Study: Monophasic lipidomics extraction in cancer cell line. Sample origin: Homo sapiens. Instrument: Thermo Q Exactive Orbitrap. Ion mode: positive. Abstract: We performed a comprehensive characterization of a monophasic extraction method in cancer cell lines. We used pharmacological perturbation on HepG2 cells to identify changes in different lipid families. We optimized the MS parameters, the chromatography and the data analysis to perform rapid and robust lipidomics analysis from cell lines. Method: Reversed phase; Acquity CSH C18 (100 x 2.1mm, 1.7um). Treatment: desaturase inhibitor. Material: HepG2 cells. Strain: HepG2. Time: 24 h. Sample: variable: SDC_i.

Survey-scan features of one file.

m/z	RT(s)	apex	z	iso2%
807.879	35	5.4e6	-	-
851.779	35	5.4e6	-	-
832.519	35	5.4e6	-	-
851.905	35	5.4e6	-	-
645.307	35	5.4e6	-	-
1184.928	35	5.3e6	-	-
685.653	35	5.2e6	-	-
754.027	35	5.2e6	-	-
759.029	35	5.1e6	-	-
989.324	35	5.1e6	-	-
689.433	35	5.1e6	-	-
715.003	35	5.0e6	-	-
658.615	35	5.0e6	-	-
1188.562	35	5.0e6	-	-
759.141	35	4.8e6	-	-
957.877	35	4.8e6	-	-
685.541	35	4.7e6	-	-
676.125	35	4.6e6	-	-
813.384	35	4.3e6	-	-
995.614	35	4.1e6	-	-
636.499	35	4.0e6	-	-
938.581	36	5.8e6	-	-
939.726	36	5.5e6	-	-
1157.711	36	5.3e6	-	-
869.826	36	5.1e6	-	-
1105.079	36	5.0e6	-	-
705.220	36	4.9e6	-	-
788.493	36	4.9e6	-	-
754.138	36	4.8e6	-	-
620.392	36	4.5e6	-	-
649.910	36	4.4e6	-	-
1188.062	36	3.5e6	3	-
317.986	40	8.0e5	-	-
271.965	41	5.3e6	-	-
349.184	41	2.8e6	-	-
242.100	41	2.7e6	-	-
324.809	41	2.6e6	-	-
393.210	41	2.5e6	-	-
447.839	41	2.0e6	-	-
437.237	41	1.9e6	-	-
273.963	41	1.7e6	-	-
489.956	41	1.6e6	-	-
329.924	41	1.5e6	-	-
481.263	41	1.3e6	-	-
266.139	41	1.1e6	-	-
491.952	41	1.0e6	-	-
331.921	41	1.0e6	-	-
298.097	41	9.5e5	-	-
549.912	41	9.4e5	-	-
525.290	41	9.2e5	-	-
249.983	41	8.0e5	-	-
246.171	41	4.0e5	-	-
352.898	42	4.9e6	-	-
261.131	42	4.7e6	-	-
305.158	42	3.6e6	-	-
410.857	42	3.5e6	-	-
338.051	42	3.4e6	-	-
342.870	42	3.3e6	-	-
287.245	42	3.2e6	1	-
431.997	42	3.0e6	-	-
265.112	42	2.6e6	-	-
284.911	42	2.4e6	-	-
412.854	42	2.4e6	-	-
426.831	42	2.3e6	-	-
344.867	42	2.2e6	-	-
274.882	42	2.0e6	-	-
358.844	42	1.9e6	-	-
538.800	42	1.8e6	-	-
287.940	42	1.7e6	-	-
548.830	42	1.5e6	-	-
354.895	42	1.4e6	-	-
614.819	42	1.3e6	-	-
276.879	42	1.2e6	-	-
596.758	42	1.1e6	-	-
433.993	42	1.1e6	-	-
541.264	42	1.1e6	-	-
369.251	42	1.0e6	-	-
339.953	42	7.8e5	-	-
585.290	42	7.5e5	-	-
289.937	42	6.4e5	-	-
345.898	42	5.9e5	-	-
316.987	42	5.8e5	-	-
385.974	42	5.6e5	-	-
449.968	42	4.8e5	-	-
476.308	42	3.2e5	-	-
362.927	43	4.1e6	-	-
442.026	43	4.0e6	-	-
420.886	43	3.8e6	-	-
430.915	43	3.4e6	-	-
294.940	43	3.3e6	-	-
436.860	43	3.2e6	-	-
368.872	43	3.0e6	-	-
488.874	43	2.9e6	-	-
504.848	43	2.6e6	-	-
365.158	43	2.5e6	1	-
409.185	43	2.4e6	-	-
264.083	43	2.4e6	-	-
281.994	43	2.3e6	-	-
270.978	43	2.2e6	-	-
453.211	43	2.0e6	1	-
498.903	43	2.0e6	-	-
556.862	43	1.9e6	-	-
276.002	43	1.7e6	-	-
562.807	43	1.6e6	-	-
510.014	43	1.6e6	-	-
300.885	43	1.6e6	-	-
428.828	43	1.5e6	-	-
452.834	43	1.4e6	-	-
422.883	43	1.4e6	-	-
496.817	43	1.4e6	-	-
520.822	43	1.3e6	-	-
497.238	43	1.3e6	-	-
396.003	43	1.2e6	-	-
328.015	43	1.2e6	-	-
447.971	43	1.1e6	-	-
384.847	43	1.0e6	-	-
499.985	43	9.2e5	-	-
620.764	43	8.6e5	-	-
578.001	43	8.2e5	-	-
698.780	43	7.7e5	-	-
250.869	43	7.1e5	-	-
311.984	43	5.4e5	-	-
708.083	43	5.2e5	-	-
333.967	43	5.1e5	-	-
390.012	44	3.4e6	-	-
258.900	44	3.3e6	-	-
378.901	44	3.2e6	-	-
310.914	44	3.1e6	-	-
446.889	44	3.1e6	-	-
368.030	44	2.5e6	-	-
462.863	44	1.9e6	-	-
321.132	44	1.8e6	1	-
514.877	44	1.8e6	-	-
277.106	44	1.8e6	-	-
394.875	44	1.6e6	-	-
326.888	44	1.5e6	-	-
248.871	44	1.5e6	-	-
582.865	44	1.3e6	-	-
530.851	44	1.3e6	-	-
458.000	44	1.2e6	-	-
297.968	44	1.0e6	-	-
286.952	44	9.8e5	-	-
598.839	44	8.7e5	-	-
316.880	44	8.3e5	-	-
248.892	44	7.7e5	-	-
525.988	44	6.8e5	-	-
280.057	44	6.8e5	-	-
244.924	44	5.9e5	-	-
316.859	44	5.4e5	-	-
384.867	44	5.4e5	-	-
686.101	44	4.5e5	-	-
264.845	44	4.4e5	-	-
338.862	44	4.0e5	-	-
274.044	44	3.6e5	-	-
270.874	44	3.3e5	-	-
525.269	44	3.0e5	-	-
245.955	44	2.9e5	-	-
371.922	44	2.9e5	-	-
349.940	44	2.9e5	-	-
346.048	45	2.0e6	1	20
274.874	45	9.3e5	-	-
478.837	45	6.9e5	-	-
405.986	45	6.6e5	-	-
410.849	45	5.9e5	-	-
258.075	45	5.4e5	-	-
332.854	45	5.4e5	-	-
342.862	45	4.6e5	-	-
260.898	45	4.4e5	-	-
264.866	45	4.1e5	-	-
384.004	45	3.9e5	-	-
473.974	45	3.2e5	-	-
468.829	45	2.9e5	-	-
289.106	45	2.3e5	-	-
354.836	45	2.3e5	-	-
333.132	45	2.3e5	-	-
300.864	45	2.2e5	-	-
259.152	45	2.2e5	-	-
273.168	46	2.5e6	-	-
289.142	46	1.2e6	-	-
347.184	46	9.1e5	-	-
446.080	46	7.1e5	-	-
246.182	46	5.8e5	1	-
380.029	46	4.9e5	-	-
315.179	46	4.2e5	-	-
379.153	46	4.1e5	-	-
369.132	46	3.5e5	-	-
317.136	46	2.8e5	-	-
244.012	46	2.8e5	-	-
331.152	48	3.9e5	-	-
284.138	48	3.4e5	-	-
251.186	48	2.7e5	-	-
260.197	48	2.4e5	-	-
483.200	48	1.1e6	1	-
664.118	48	9.6e5	-	-
444.064	48	7.2e5	1	40
839.290	48	3.6e5	-	-
484.278	48	2.9e5	1	-
406.109	48	2.7e5	-	-
467.205	49	4.8e6	1	7
317.116	49	3.7e6	1	9
